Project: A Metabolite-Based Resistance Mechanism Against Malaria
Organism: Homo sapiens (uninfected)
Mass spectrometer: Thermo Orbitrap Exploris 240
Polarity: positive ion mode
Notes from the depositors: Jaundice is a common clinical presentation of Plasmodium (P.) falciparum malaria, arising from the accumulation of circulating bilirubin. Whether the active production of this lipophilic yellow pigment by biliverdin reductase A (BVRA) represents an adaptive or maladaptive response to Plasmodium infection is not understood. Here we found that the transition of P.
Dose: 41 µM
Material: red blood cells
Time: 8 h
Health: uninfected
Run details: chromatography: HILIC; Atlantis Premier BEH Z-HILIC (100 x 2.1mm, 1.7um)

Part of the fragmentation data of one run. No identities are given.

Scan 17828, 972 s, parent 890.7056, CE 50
# Product m/z	INTENSITY
445.2102	23
467.1892	26
546.2600	22
553.3106	43
554.2911	22
637.3293	25
654.3572	95
655.3562	34
749.4415	28
767.4406	100
768.4482	41
772.4236	29
820.4799	34
866.5021	44

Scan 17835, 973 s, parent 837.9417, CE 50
# Product m/z	INTENSITY
110.0715	100
120.0804	38
129.1025	39
255.7109	28

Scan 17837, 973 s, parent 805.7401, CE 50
# Product m/z	INTENSITY
590.7897	91
655.6077	100

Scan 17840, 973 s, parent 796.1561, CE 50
# Product m/z	INTENSITY
654.3640	100

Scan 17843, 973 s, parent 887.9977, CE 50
# Product m/z	INTENSITY
110.0711	100
129.1022	37
341.3262	20
498.7389	19

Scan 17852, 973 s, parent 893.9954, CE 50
# Product m/z	INTENSITY
553.2963	40
654.3563	81
767.4474	100

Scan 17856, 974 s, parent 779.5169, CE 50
# Product m/z	INTENSITY
570.3391	100

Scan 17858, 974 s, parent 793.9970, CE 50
# Product m/z	INTENSITY
86.0965	47
110.0714	100
243.8917	49
522.3860	49
667.3704	49

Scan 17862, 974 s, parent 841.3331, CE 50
# Product m/z	INTENSITY
467.1892	38
538.2292	31
553.3083	48
637.3305	40
654.3562	92
655.3625	41
656.3652	27
749.4374	36
767.4406	100
768.4426	44
772.4246	33
795.4236	27
813.4232	28
820.4797	37

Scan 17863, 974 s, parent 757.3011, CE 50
# Product m/z	INTENSITY
466.2751	33
467.1857	58
479.2750	33
524.2462	35
553.3118	58
554.2822	33
577.3278	33
635.3248	31
654.3597	100
655.3630	48
690.3422	29

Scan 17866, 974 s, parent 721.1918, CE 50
# Product m/z	INTENSITY
847.5687	100
1376.3639	75

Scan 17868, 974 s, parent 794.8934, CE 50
# Product m/z	INTENSITY
84.0807	60
110.0713	100
235.0991	48
488.3758	50
509.2705	41
634.5920	45

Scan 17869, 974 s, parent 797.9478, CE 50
# Product m/z	INTENSITY
541.2580	48
553.3090	67
654.3583	75
768.4553	73
795.1099	100

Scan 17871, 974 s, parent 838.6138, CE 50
# Product m/z	INTENSITY
94.3966	34
110.0713	100
120.0811	80
129.1025	36
166.2896	32
228.4284	49
432.6252	32

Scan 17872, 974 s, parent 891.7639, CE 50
# Product m/z	INTENSITY
767.4367	100

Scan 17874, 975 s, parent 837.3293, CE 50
# Product m/z	INTENSITY
110.0713	100
302.7705	40
608.9679	38
647.3497	42

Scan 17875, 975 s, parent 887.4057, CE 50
# Product m/z	INTENSITY
110.0715	100
129.1014	42
327.7912	39
752.7847	37

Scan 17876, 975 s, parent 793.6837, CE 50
# Product m/z	INTENSITY
98.3941	71
110.0719	100
115.8075	63
365.3836	58
476.0371	76

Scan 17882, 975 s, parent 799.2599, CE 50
# Product m/z	INTENSITY
407.2737	70
450.0494	70
452.4673	66
474.7381	67
491.9206	72
509.9026	66
591.7729	76
607.3588	80
639.0446	70
648.2800	63
659.0979	76
668.7271	74
767.4485	100
787.1872	66

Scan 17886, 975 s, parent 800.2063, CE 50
# Product m/z	INTENSITY
620.3466	100

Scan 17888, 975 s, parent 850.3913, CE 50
# Product m/z	INTENSITY
726.3295	70
831.3747	92
850.3929	100

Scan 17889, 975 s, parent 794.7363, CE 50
# Product m/z	INTENSITY
87.6040	48
182.9409	48
189.2000	50
228.4275	100
291.4863	59
396.4902	61
535.0575	46

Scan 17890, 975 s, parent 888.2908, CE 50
# Product m/z	INTENSITY
94.0326	49
110.0713	100
120.0807	69
598.8724	64
791.9518	57
794.7505	69

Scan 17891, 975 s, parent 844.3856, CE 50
# Product m/z	INTENSITY
641.9243	100

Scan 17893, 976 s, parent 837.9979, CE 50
# Product m/z	INTENSITY
110.0712	100
299.0702	41
318.2795	51
685.5532	42

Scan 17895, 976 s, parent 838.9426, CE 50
# Product m/z	INTENSITY
110.0713	99
129.1034	100
158.1176	56
288.7013	57
371.0072	54
767.5161	55

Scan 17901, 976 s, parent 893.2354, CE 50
# Product m/z	INTENSITY
408.1308	61
654.3521	100
845.8334	63

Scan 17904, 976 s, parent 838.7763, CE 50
# Product m/z	INTENSITY
110.0718	100
120.0811	74
272.8564	59

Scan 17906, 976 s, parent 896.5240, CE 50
# Product m/z	INTENSITY
423.2504	69
654.3636	54
767.4399	100

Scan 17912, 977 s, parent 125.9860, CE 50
# Product m/z	INTENSITY
84.9597	58
108.0443	100
